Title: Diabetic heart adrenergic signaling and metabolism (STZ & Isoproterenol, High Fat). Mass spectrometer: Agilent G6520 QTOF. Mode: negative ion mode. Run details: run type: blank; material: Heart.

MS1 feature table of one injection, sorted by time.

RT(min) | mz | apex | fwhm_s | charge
13.28 | 547.752 | 1.5e3 | 35 | -
13.30 | 294.808 | 5.5e3 | 129 | -
13.30 | 360.793 | 1.9e3 | 11 | -
13.30 | 597.475 | 1.5e3 | 36 | -
13.30 | 297.230 | 1.4e3 | 23 | -
13.31 | 172.942 | 2.4e3 | 7 | -
13.31 | 278.911 | 1.6e3 | 11 | -
13.33 | 282.085 | 5.1e3 | 16 | 1
13.33 | 336.795 | 3.4e3 | 101 | -
13.33 | 576.449 | 2.4e3 | 69 | -
13.33 | 344.811 | 2.2e3 | 76 | -
13.33 | 212.863 | 1.8e3 | 136 | -
13.33 | 374.757 | 1.5e3 | 11 | -
13.33 | 368.740 | 1.4e3 | 66 | -
13.36 | 596.639 | 1.8e3 | 61 | -
13.36 | 476.700 | 1.4e3 | 23 | -
13.38 | 458.731 | 2.3e3 | 79 | -
13.38 | 196.899 | 2.0e3 | 22 | -
13.40 | 114.919 | 1.8e3 | 108 | -
13.40 | 113.017 | 1.4e3 | 9 | -
13.40 | 529.405 | 1.4e3 | 35 | 1
13.41 | 132.930 | 2.8e3 | 123 | -
13.41 | 259.117 | 2.0e3 | 14 | -
13.41 | 310.780 | 1.6e3 | 78 | -
13.43 | 350.771 | 2.5e3 | 74 | -
13.51 | 575.445 | 4.5e3 | 87 | -
13.53 | 260.928 | 5.3e3 | 13 | -
13.53 | 169.015 | 3.2e3 | 14 | -
13.53 | 278.895 | 3.2e3 | 15 | -
13.53 | 300.878 | 2.9e3 | 12 | -
13.53 | 228.983 | 2.4e3 | 12 | -
13.53 | 416.950 | 2.2e3 | 9 | -
13.53 | 270.991 | 2.0e3 | 11 | -
13.53 | 264.919 | 1.6e3 | 14 | -
13.55 | 262.926 | 5.2e3 | 13 | 1
13.55 | 342.866 | 4.4e3 | 17 | -
13.55 | 166.003 | 3.9e3 | 12 | -
13.55 | 310.925 | 3.7e3 | 11 | -
13.55 | 164.994 | 3.5e3 | 13 | -
13.55 | 246.952 | 2.3e3 | 12 | -
13.55 | 364.855 | 2.3e3 | 12 | -
13.55 | 394.971 | 2.2e3 | 9 | -
13.55 | 282.910 | 1.8e3 | 12 | -
13.55 | 302.936 | 1.8e3 | 10 | -
13.55 | 400.826 | 1.4e3 | 7 | -
13.55 | 348.879 | 1.4e3 | 9 | -
13.56 | 96.014 | 4.9e3 | 13 | -
13.56 | 286.965 | 3.3e3 | 12 | -
13.56 | 69.005 | 2.6e3 | 12 | -
13.56 | 224.967 | 2.6e3 | 13 | -
13.56 | 432.921 | 2.5e3 | 10 | 1
13.56 | 358.833 | 2.1e3 | 11 | -
13.56 | 416.799 | 1.6e3 | 7 | -
13.56 | 410.945 | 1.6e3 | 9 | -
13.56 | 458.734 | 1.5e3 | 24 | -
13.58 | 182.022 | 2.0e3 | 17 | -
13.58 | 284.905 | 1.7e3 | 14 | -
13.58 | 448.830 | 1.6e3 | 11 | -
13.58 | 266.938 | 1.6e3 | 11 | -
13.59 | 318.839 | 2.8e3 | 12 | -
13.59 | 206.963 | 1.6e3 | 14 | -
13.59 | 205.967 | 1.5e3 | 11 | -
13.64 | 522.708 | 1.8e3 | 7 | -
13.66 | 310.857 | 2.5e3 | 8 | -
13.69 | 567.440 | 1.5e3 | 61 | 1
13.71 | 154.003 | 3.1e3 | 12 | -
13.74 | 169.976 | 2.8e3 | 13 | -
13.74 | 501.374 | 1.9e3 | 46 | -
13.76 | 539.410 | 5.8e3 | 23 | 1
13.76 | 577.459 | 3.0e3 | 67 | -
13.76 | 297.911 | 1.6e3 | 7 | -
13.79 | 265.990 | 3.4e3 | 11 | -
13.79 | 321.901 | 2.7e3 | 15 | -
13.81 | 331.040 | 3.4e3 | 8 | -
13.81 | 427.863 | 2.6e3 | 14 | -
13.81 | 225.975 | 2.4e3 | 14 | -
13.81 | 361.890 | 2.3e3 | 15 | -
13.81 | 281.958 | 2.2e3 | 13 | -
13.81 | 273.980 | 1.9e3 | 15 | -
13.81 | 250.017 | 1.5e3 | 9 | -
13.81 | 337.048 | 1.5e3 | 9 | -
13.81 | 485.820 | 1.4e3 | 15 | -
13.83 | 289.952 | 5.6e3 | 14 | -
13.83 | 390.976 | 5.0e3 | 8 | -
13.83 | 241.949 | 4.7e3 | 13 | -
13.83 | 239.956 | 3.3e3 | 12 | -
13.83 | 375.002 | 3.2e3 | 10 | -
13.83 | 208.009 | 2.5e3 | 12 | -
13.83 | 368.994 | 2.5e3 | 9 | -
13.83 | 257.921 | 2.5e3 | 13 | -
13.83 | 411.888 | 2.2e3 | 16 | -
13.83 | 406.949 | 2.0e3 | 10 | -
13.83 | 549.429 | 1.8e3 | 55 | -
13.83 | 307.925 | 1.6e3 | 11 | -
13.83 | 129.026 | 1.6e3 | 7 | -
13.83 | 503.256 | 1.5e3 | 15 | -
13.83 | 501.794 | 1.4e3 | 13 | -
13.84 | 223.982 | 5.1e3 | 12 | -
13.84 | 353.021 | 3.5e3 | 9 | 1
13.84 | 363.885 | 2.7e3 | 15 | -
13.84 | 315.068 | 2.7e3 | 10 | -
13.84 | 203.993 | 2.5e3 | 12 | -
13.84 | 243.946 | 2.1e3 | 7 | -
13.84 | 483.825 | 1.4e3 | 16 | -
13.86 | 345.917 | 2.6e3 | 14 | -
13.86 | 379.859 | 2.1e3 | 14 | -
13.86 | 443.837 | 1.7e3 | 14 | -
13.86 | 297.914 | 1.6e3 | 11 | -
13.86 | 347.910 | 1.6e3 | 12 | -
13.86 | 549.798 | 1.4e3 | 16 | -
13.86 | 329.944 | 1.4e3 | 14 | -
13.89 | 260.010 | 1.9e3 | 12 | -
13.96 | 368.740 | 1.4e3 | 53 | -
13.98 | 400.770 | 2.9e3 | 74 | -
13.98 | 416.747 | 2.1e3 | 18 | -
13.98 | 458.731 | 1.5e3 | 38 | -
13.99 | 472.708 | 1.5e3 | 20 | -
13.99 | 245.101 | 1.4e3 | 16 | -
14.01 | 520.708 | 1.4e3 | 12 | -
14.03 | 398.775 | 3.0e3 | 61 | -
14.04 | 318.835 | 2.2e3 | 24 | -
14.04 | 418.743 | 1.5e3 | 39 | -
14.04 | 72.965 | 1.4e3 | 72 | -
14.06 | 473.344 | 2.6e3 | 36 | 1
14.08 | 432.716 | 1.4e3 | 24 | -
14.09 | 358.786 | 5.0e3 | 124 | -
14.09 | 495.384 | 2.8e3 | 30 | -
14.09 | 416.746 | 2.6e3 | 66 | -
14.09 | 517.369 | 2.3e3 | 43 | 1
14.09 | 522.706 | 1.5e3 | 53 | -
14.11 | 480.721 | 2.4e3 | 58 | -
14.11 | 366.828 | 2.0e3 | 88 | -
14.13 | 511.378 | 2.0e3 | 46 | -
14.13 | 456.736 | 1.7e3 | 57 | -
14.18 | 521.400 | 2.4e3 | 81 | -
14.18 | 196.902 | 1.5e3 | 23 | -
14.18 | 432.791 | 1.4e3 | 36 | -
14.18 | 320.824 | 1.4e3 | 24 | -
14.19 | 318.838 | 2.1e3 | 13 | -
14.19 | 156.904 | 1.9e3 | 159 | -
14.22 | 60.989 | 2.0e3 | 91 | -
14.24 | 565.424 | 1.7e3 | 38 | 1
14.26 | 116.957 | 2.4e3 | 10 | -
14.27 | 519.384 | 2.7e3 | 81 | -
14.29 | 559.447 | 1.5e3 | 22 | -
14.31 | 196.905 | 1.4e3 | 14 | -
14.32 | 175.033 | 4.3e3 | 426 | -
14.32 | 493.370 | 3.8e3 | 40 | -
14.32 | 441.115 | 2.0e3 | 136 | 1
14.34 | 253.037 | 1.4e3 | 13 | -
14.47 | 503.391 | 1.6e3 | 9 | -
14.49 | 489.337 | 2.0e3 | 25 | 1
14.51 | 320.824 | 1.4e3 | 39 | -
14.52 | 538.398 | 3.2e3 | 32 | -
14.52 | 318.832 | 1.9e3 | 72 | -
14.57 | 238.849 | 2.4e3 | 22 | -
14.59 | 491.354 | 3.2e3 | 42 | 1
14.61 | 559.435 | 1.3e3 | 8 | -
14.62 | 140.931 | 1.9e3 | 123 | -
14.64 | 238.853 | 2.0e3 | 38 | -
14.66 | 245.054 | 1.5e3 | 14 | -
14.71 | 274.092 | 3.7e3 | 11 | 1
14.71 | 279.602 | 2.5e3 | 15 | 2
14.71 | 397.045 | 1.9e3 | 15 | -
14.72 | 503.388 | 1.6e3 | 50 | 1
14.72 | 312.045 | 1.4e3 | 12 | -
14.79 | 269.050 | 1.9e3 | 42 | 1
14.79 | 475.358 | 1.5e3 | 36 | -
14.81 | 463.324 | 3.3e3 | 49 | -
14.81 | 509.364 | 1.6e3 | 50 | -
14.82 | 489.334 | 1.9e3 | 35 | -
14.86 | 310.859 | 2.1e3 | 11 | -
14.87 | 535.379 | 1.7e3 | 69 | -
14.87 | 156.907 | 1.4e3 | 7 | -
14.89 | 505.321 | 1.4e3 | 8 | -
14.95 | 433.302 | 1.6e3 | 7 | -
14.95 | 505.313 | 1.6e3 | 23 | -
14.97 | 280.830 | 1.8e3 | 12 | -
14.97 | 481.336 | 1.5e3 | 39 | -
15.00 | 539.406 | 1.4e3 | 7 | 1
15.02 | 154.907 | 4.2e3 | 45 | -
15.02 | 280.609 | 2.5e3 | 14 | 2
15.02 | 437.309 | 1.4e3 | 7 | -
15.04 | 511.380 | 2.2e3 | 19 | 1
15.04 | 300.002 | 1.6e3 | 33 | -
15.05 | 483.349 | 1.8e3 | 60 | -
15.10 | 447.329 | 5.4e3 | 52 | -
15.12 | 465.340 | 4.8e3 | 46 | 1
15.15 | 196.896 | 1.5e3 | 21 | -
15.17 | 449.342 | 3.7e3 | 58 | -
15.22 | 448.332 | 2.1e3 | 45 | -
15.22 | 461.298 | 1.6e3 | 21 | 1
15.29 | 439.326 | 2.1e3 | 41 | -
15.34 | 358.786 | 1.7e3 | 32 | -
15.35 | 517.369 | 3.2e3 | 45 | -
15.39 | 491.354 | 1.4e3 | 40 | -
15.42 | 451.345 | 1.3e3 | 28 | -
15.45 | 239.070 | 2.7e3 | 19 | -
15.49 | 154.934 | 2.8e3 | 44 | -
15.52 | 433.290 | 1.6e3 | 17 | 1
